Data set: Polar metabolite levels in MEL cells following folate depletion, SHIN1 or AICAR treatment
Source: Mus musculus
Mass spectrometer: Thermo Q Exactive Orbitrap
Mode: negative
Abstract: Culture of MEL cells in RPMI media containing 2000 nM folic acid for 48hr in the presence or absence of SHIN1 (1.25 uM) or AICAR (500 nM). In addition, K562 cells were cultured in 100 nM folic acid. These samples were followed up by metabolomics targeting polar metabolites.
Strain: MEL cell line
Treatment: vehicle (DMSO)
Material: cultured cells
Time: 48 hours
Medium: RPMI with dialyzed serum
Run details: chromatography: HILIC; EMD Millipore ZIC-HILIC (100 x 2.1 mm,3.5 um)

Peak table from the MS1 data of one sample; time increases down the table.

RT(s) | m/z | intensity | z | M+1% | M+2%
585 | 317.032 | 1.8e5 | - | - | -
585 | 279.036 | 1.7e5 | - | - | -
585 | 289.020 | 1.6e5 | - | - | -
585 | 317.051 | 1.3e5 | - | - | -
585 | 250.092 | 1.2e5 | - | - | -
585 | 123.902 | 1.2e5 | - | - | -
585 | 137.034 | 1.1e5 | - | - | -
585 | 239.003 | 1.1e5 | - | - | -
585 | 347.043 | 1.0e5 | - | - | -
585 | 225.051 | 8.2e4 | - | - | -
587 | 278.057 | 8.3e5 | - | - | -
587 | 110.985 | 4.6e5 | - | - | -
587 | 320.062 | 4.2e5 | - | - | -
587 | 323.042 | 3.1e5 | - | - | -
587 | 314.051 | 3.1e5 | - | - | -
587 | 351.038 | 2.7e5 | - | - | -
587 | 184.002 | 2.6e5 | - | - | -
587 | 259.009 | 2.5e5 | - | - | -
587 | 337.063 | 2.4e5 | - | - | -
587 | 319.086 | 2.0e5 | - | - | -
587 | 313.067 | 1.8e5 | - | - | -
587 | 383.083 | 1.6e5 | - | - | -
587 | 321.046 | 1.6e5 | - | - | -
587 | 353.053 | 1.5e5 | - | - | -
587 | 315.035 | 1.3e5 | - | - | -
587 | 217.035 | 1.3e5 | - | - | -
587 | 202.003 | 1.3e5 | - | - | -
587 | 152.002 | 1.3e5 | - | - | -
587 | 131.035 | 1.1e5 | - | - | -
587 | 360.057 | 8.4e4 | - | - | -
587 | 199.036 | 7.9e4 | - | - | -
589 | 323.062 | 9.1e5 | - | - | -
589 | 291.035 | 2.9e5 | - | - | -
589 | 201.051 | 2.8e5 | - | - | -
589 | 326.073 | 2.8e5 | - | - | -
589 | 107.066 | 2.4e5 | - | - | -
589 | 353.072 | 2.4e5 | - | - | -
589 | 338.073 | 2.1e5 | - | - | -
589 | 272.041 | 2.0e5 | - | - | -
589 | 331.046 | 2.0e5 | - | - | -
